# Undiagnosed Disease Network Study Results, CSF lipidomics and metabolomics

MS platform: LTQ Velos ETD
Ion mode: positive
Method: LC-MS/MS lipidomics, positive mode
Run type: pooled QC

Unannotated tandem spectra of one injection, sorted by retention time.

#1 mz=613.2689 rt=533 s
175.016 2
181.026 9
189.031 5
227.047 6
239.047 2
241.063 2
245.094 8
257.058 2
283.110 13
297.125 2
313.120 100
327.137 3
353.188 2
369.183 27
383.199 1
501.145 9
557.207 67
613.270 25

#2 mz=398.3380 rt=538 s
90.092 10
132.068 100
267.173 7
284.342 4
296.323 4
309.305 16
325.304 5
338.251 44
339.253 18
340.182 5
355.230 5
356.284 13
357.280 12
363.341 4
380.267 27
381.276 17

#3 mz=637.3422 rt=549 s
165.032 15
229.100 3
239.084 2
241.063 7
297.126 12
337.025 2
353.189 100
354.190 1
393.088 4
469.159 2
525.158 5
525.223 24
581.285 96
582.296 2
637.345 100

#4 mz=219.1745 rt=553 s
83.006 1
117.042 1
121.156 3
123.122 2
135.180 2
159.063 12
160.080 2
173.195 4
174.187 1
175.201 1
187.082 1
191.216 4
201.145 13
203.220 10
219.171 100

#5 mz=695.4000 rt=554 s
132.061 1
184.071 2
202.824 1
255.884 1
341.723 1
349.767 1
353.189 4
381.855 1
410.683 1
520.067 1
578.038 2
581.280 12
623.005 1
637.343 100
695.395 63

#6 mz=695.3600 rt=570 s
96.018 2
184.074 100
185.077 10
383.332 3
457.194 10
503.783 2
621.382 4

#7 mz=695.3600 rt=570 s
184.042 100
318.845 11
457.076 9
537.248 14
577.353 10
597.017 11
610.107 14
613.354 9
621.454 14
634.833 10
635.477 29
637.466 42
651.336 15
657.210 14
659.400 9
677.312 55
678.578 15
680.258 11

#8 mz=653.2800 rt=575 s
329.098 8
385.160 4
409.064 6
485.096 1
541.158 32
597.221 100
653.283 83

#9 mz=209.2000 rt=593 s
109.130 5
111.142 2
113.124 2
121.147 10
133.115 3
135.161 6
137.083 1
139.125 31
149.017 42
152.161 23
153.112 11
163.095 11
165.018 2
167.079 41
173.191 11
177.213 4
191.145 100
192.195 13

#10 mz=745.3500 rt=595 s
265.199 1
561.466 1
616.704 1
642.341 1
684.661 1
685.551 3
687.327 100
727.598 17
728.711 15

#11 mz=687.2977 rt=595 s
147.117 3
189.032 1
189.164 2
198.993 28
239.047 3
245.094 2
275.024 2
331.087 33
387.150 78
519.111 19
575.174 91
631.237 100
687.300 20

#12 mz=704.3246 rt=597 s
251.746 2
274.013 2
334.074 2
341.337 2
355.976 2
377.749 1
385.415 2
400.064 1
561.348 2
569.170 8
648.339 4
651.325 2
673.275 2
686.712 13
687.336 100
688.310 1
695.273 98
696.043 29

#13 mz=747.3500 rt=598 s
450.081 3
505.672 2
547.422 4
561.812 4
613.058 3
617.556 3
618.474 3
645.307 3
687.318 24
688.392 52
689.380 100
690.057 4
711.635 5
715.628 4
728.526 6
729.621 42
730.735 6
739.134 21

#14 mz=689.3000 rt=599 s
198.993 8
200.989 16
239.047 3
331.087 6
332.090 5
333.084 18
387.150 12
388.153 17
389.147 56
520.115 4
521.108 13
575.174 6
576.177 21
577.171 72
631.235 3
632.240 30
633.235 100
689.298 23

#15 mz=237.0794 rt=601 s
109.142 4
123.146 8
137.062 11
149.187 4
151.070 4
161.127 3
163.028 9
164.186 3
175.126 3
178.069 4
191.220 8
195.206 13
201.178 4
219.138 100
220.266 5

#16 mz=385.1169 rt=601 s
133.050 1
146.093 6
147.066 2
149.045 11
163.061 100
167.056 1
181.071 17
237.080 5
281.052 25
297.047 4
299.062 15
328.204 1
329.207 2
385.118 3

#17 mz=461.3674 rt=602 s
133.084 3
134.091 3
136.106 4
162.111 19
163.095 4
163.117 60
164.101 4
190.106 3
191.112 8
192.096 4
204.100 6
205.106 100
206.112 92
223.139 59
400.341 5
401.347 20
442.353 2
443.361 3

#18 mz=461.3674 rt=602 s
162.205 1
163.149 3
204.176 2
205.136 19
206.136 16
222.139 6
223.147 100
289.133 1
303.289 1
400.403 8
401.368 18
428.373 25
429.373 71
442.446 12
443.407 18
444.183 1
461.372 6

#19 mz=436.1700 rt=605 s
149.812 5
163.061 9
165.058 11
170.093 17
202.941 7
237.080 94
238.082 37
239.076 100
266.774 6
352.212 6
352.272 5

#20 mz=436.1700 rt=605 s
237.099 10
238.070 4
239.062 15
351.197 1
355.254 1
376.266 1
378.723 2
385.373 1
387.086 100
387.732 2
400.315 1
401.224 1
417.178 2
418.341 13
419.123 36

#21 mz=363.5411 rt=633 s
90.126 100
95.085 44
109.102 64
123.080 55
123.117 82
133.996 36
145.947 39
149.023 77
159.904 35
171.053 39
180.938 44
204.940 81
230.802 46
272.192 42
305.098 48
333.078 44

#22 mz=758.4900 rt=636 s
120.966 31
133.085 9
184.073 12
219.174 18
281.051 16
283.263 18
299.062 14
355.071 10
374.207 64
385.274 27
407.255 48
505.232 100
574.268 6
701.388 7
702.393 7
705.257 7
744.639 6
758.489 12

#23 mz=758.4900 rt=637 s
219.200 9
281.086 16
374.228 43
429.118 16
503.171 17
505.264 100
673.117 22
674.178 11
681.539 10
685.116 8
698.417 14
699.550 22
700.702 8
701.498 15
720.170 10
723.430 18
740.534 23
741.616 69

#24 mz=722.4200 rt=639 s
213.147 5
532.279 100
533.267 26
637.192 4
666.364 3
677.932 3
679.268 2
704.774 5
705.535 32

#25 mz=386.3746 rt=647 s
123.097 7
130.119 8
195.169 9
226.987 8
250.280 7
255.142 24
269.175 9
301.116 9
312.195 13
313.290 9
323.338 10
326.370 25
331.263 29
341.276 11
350.321 11
351.270 18
368.321 55
369.187 100

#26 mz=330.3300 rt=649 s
268.294 1
269.327 1
310.350 1
311.345 7
312.335 59
313.305 100

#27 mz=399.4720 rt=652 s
115.053 5
199.106 12
255.152 7
267.118 6
269.190 3
296.272 3
299.135 79
311.247 49
339.278 6
341.307 4
343.237 4
353.273 7
357.268 4
358.425 100
363.259 3
376.416 11
381.227 21
382.306 4

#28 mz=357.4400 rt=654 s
113.092 7
209.169 18
213.174 10
223.121 10
225.125 16
227.141 12
265.284 8
269.028 32
270.192 8
283.309 10
297.267 20
299.252 8
310.363 73
311.364 100
315.202 7
325.328 8
339.224 66
340.390 12

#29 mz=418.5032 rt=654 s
98.975 11
142.161 1
307.943 1
357.436 12
358.317 1
358.335 2
358.729 1
358.747 1
358.764 1
360.447 2
375.443 2
376.456 100
377.460 28

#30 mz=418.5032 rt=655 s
97.121 3
209.194 2
303.280 2
305.287 2
337.176 2
341.351 3
355.237 3
376.341 100
377.451 33
378.431 3
380.348 2
382.871 7
400.159 13
401.180 34
402.246 3

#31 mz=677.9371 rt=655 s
357.440 18
358.171 1
358.213 1
358.233 1
358.253 2
358.276 1
358.294 2
358.316 2
358.335 2
358.357 2
358.375 2
358.663 2
358.685 1
358.705 1
358.745 1
375.449 4
376.456 100
377.460 13

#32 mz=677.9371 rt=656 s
359.412 100
360.215 7
376.431 57
377.426 5
659.541 4
661.588 15

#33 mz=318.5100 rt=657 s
122.161 55
128.136 52
203.131 43
229.872 76
231.189 38
267.150 86
287.697 32
296.275 44
300.295 100

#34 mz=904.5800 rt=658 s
117.091 12
133.086 100
141.990 6
163.009 6
177.112 28
318.843 7
385.457 6
388.321 7
418.450 6
486.247 7
585.683 10
676.948 9
693.697 8
848.115 8
871.402 7

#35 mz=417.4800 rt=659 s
98.975 2
174.149 1
283.264 1
356.428 1
357.439 35
358.337 1
358.355 1
375.448 9
376.456 34
377.457 1
417.483 100

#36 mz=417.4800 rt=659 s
180.176 1
283.243 1
285.272 1
329.177 2
333.225 1
343.198 1
361.129 1
373.370 1
374.443 1
376.411 18
381.323 1
382.247 1
385.295 1
399.321 5
400.320 2
417.478 100

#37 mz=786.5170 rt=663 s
467.994 43
502.485 19
568.296 41
579.316 18
656.575 29
701.130 96
702.342 28
704.859 58
705.594 19
725.850 29
726.663 35
727.687 36
728.707 100
742.430 29
751.475 19
756.076 17
768.530 82
769.692 93

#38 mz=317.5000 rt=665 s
89.098 7
109.141 9
111.150 100
126.146 34
143.182 31
181.202 7
222.283 15
257.322 7
260.996 13
271.267 12
274.938 9
283.314 6
289.072 9
297.259 8
299.266 20

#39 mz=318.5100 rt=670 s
108.135 46
117.121 32
132.977 39
157.188 39
251.258 54
278.701 28
300.033 60
301.232 100

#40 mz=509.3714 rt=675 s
106.904 11
131.061 24
144.160 11
144.929 15
175.948 47
182.888 14
223.091 12
233.909 13
242.934 35
345.013 26
353.957 20
380.272 11
421.222 16
426.986 18
429.008 14
462.940 20
490.947 100
491.953 18

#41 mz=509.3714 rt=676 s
123.045 14
337.156 10
351.268 12
359.287 20
377.152 10
379.246 10
395.101 10
397.237 15
421.190 20
427.124 13
435.240 15
449.307 68
451.228 45
464.485 10
465.163 20
473.369 16
491.272 100
492.335 14

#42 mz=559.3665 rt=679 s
181.107 7
241.043 9
255.186 7
357.383 8
371.273 11
397.001 7
427.253 11
429.184 25
465.481 7
474.331 19
483.401 9
499.337 19
500.729 7
501.370 12
503.219 80
524.481 7
541.361 100
542.365 38

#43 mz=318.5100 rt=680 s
127.126 89
127.857 38
170.169 22
183.091 28
276.108 27
277.693 27
286.213 35
297.709 86
301.209 100

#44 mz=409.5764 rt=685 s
108.101 7
109.098 100
110.045 2
138.183 4
351.205 1
375.988 2
378.177 5
391.403 15
392.141 1

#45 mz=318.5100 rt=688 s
91.925 16
108.132 34
109.130 15
127.146 100
145.177 21
157.117 18
159.204 26
178.204 20
240.865 14
258.129 15
276.101 15
300.280 37
301.157 93

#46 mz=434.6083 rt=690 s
116.101 2
133.128 3
134.134 100
135.137 2

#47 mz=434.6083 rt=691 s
133.133 2
134.103 100
135.102 3
319.204 1
322.773 3
325.080 1
346.316 1
347.196 1
349.038 2
371.227 2
374.400 2
375.250 4
377.199 4
390.195 1
398.380 3
399.196 4
417.203 15
418.015 2

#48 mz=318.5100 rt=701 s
99.135 25
101.090 13
115.111 11
155.132 8
157.114 51
158.173 11
159.156 7
169.143 29
213.215 10
242.829 20
257.123 10
258.068 9
259.269 16
273.081 8
283.280 14
286.277 8
300.184 31
301.241 100

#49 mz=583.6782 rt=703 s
219.214 52
311.318 16
437.302 13
455.315 23
469.314 13
498.313 22
499.121 22
509.109 34
519.957 18
523.298 53
524.872 85
525.681 100
539.122 18
547.259 59
551.577 15
553.333 16
565.273 71
566.443 42

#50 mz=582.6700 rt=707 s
283.259 11
335.106 12
494.396 15
497.011 34
522.308 17
523.385 38
524.734 64
525.467 13
526.283 16
527.345 14
538.080 17
539.263 17
546.259 13
547.233 27
563.719 12
564.529 55
565.403 100
573.762 11

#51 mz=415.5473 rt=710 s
115.054 100
116.036 1

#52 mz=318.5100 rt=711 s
99.111 20
109.065 15
127.115 49
137.183 11
143.128 18
157.096 50
165.202 12
169.116 31
191.217 30
207.148 13
242.954 29
258.988 12
260.187 16
261.094 12
283.272 11
286.304 15
300.286 44
301.252 100

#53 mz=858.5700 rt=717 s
601.474 10
661.477 15
721.641 13
772.966 18
773.669 13
781.560 31
795.482 12
798.550 12
800.410 13
801.781 20
802.527 63
815.438 11
820.064 14
822.418 11
832.481 12
840.352 16
841.239 16
858.577 100

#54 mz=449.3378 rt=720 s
143.104 6
289.165 7
290.227 9
291.238 23
319.265 8
335.181 10
361.307 12
369.207 7
389.191 30
391.141 22
393.270 15
403.308 14
413.508 10
417.370 8
421.483 8
431.281 100
432.323 27
433.147 8

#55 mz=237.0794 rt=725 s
104.132 49
123.147 10
135.177 3
137.095 3
149.083 9
153.119 3
167.106 4
175.092 3
176.126 4
177.171 12
179.154 19
181.205 8
191.162 8
193.037 3
195.193 9
209.201 5
219.158 100
220.251 20

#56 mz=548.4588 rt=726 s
434.429 9
451.161 9
460.265 13
463.084 30
464.122 11
474.424 9
485.280 10
488.037 16
489.203 36
490.322 41
491.023 14
504.145 17
512.229 15
513.254 30
529.318 14
530.484 71
531.411 100
539.755 34

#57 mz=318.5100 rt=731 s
97.117 16
99.105 25
113.140 6
115.001 7
157.044 45
169.157 14
187.159 7
200.995 6
203.024 6
243.074 8
254.119 6
255.289 9
259.084 7
260.111 10
263.171 6
274.248 6
300.275 14
301.253 100

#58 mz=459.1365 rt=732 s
149.045 4
163.061 22
181.073 2
221.085 11
237.080 100
239.095 3
281.052 5
285.011 4
290.101 2
299.061 4
324.228 2
345.162 13
346.166 40
347.169 10
355.071 9
401.225 13
402.228 79
403.232 26

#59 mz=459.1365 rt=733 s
163.074 6
237.107 100
327.263 2
329.193 3
345.113 3
346.334 5
347.256 2
355.085 2
399.191 4
401.260 16
402.250 89
403.326 39
414.980 2
430.661 7
440.503 2
441.339 11
442.294 6
450.712 2

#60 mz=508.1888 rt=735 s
162.952 1
163.060 2
175.948 2
237.080 100
242.931 1
243.241 1
279.870 1
303.968 1
311.098 3
335.198 1
343.015 2
462.939 2
477.248 1
483.827 1
490.946 7
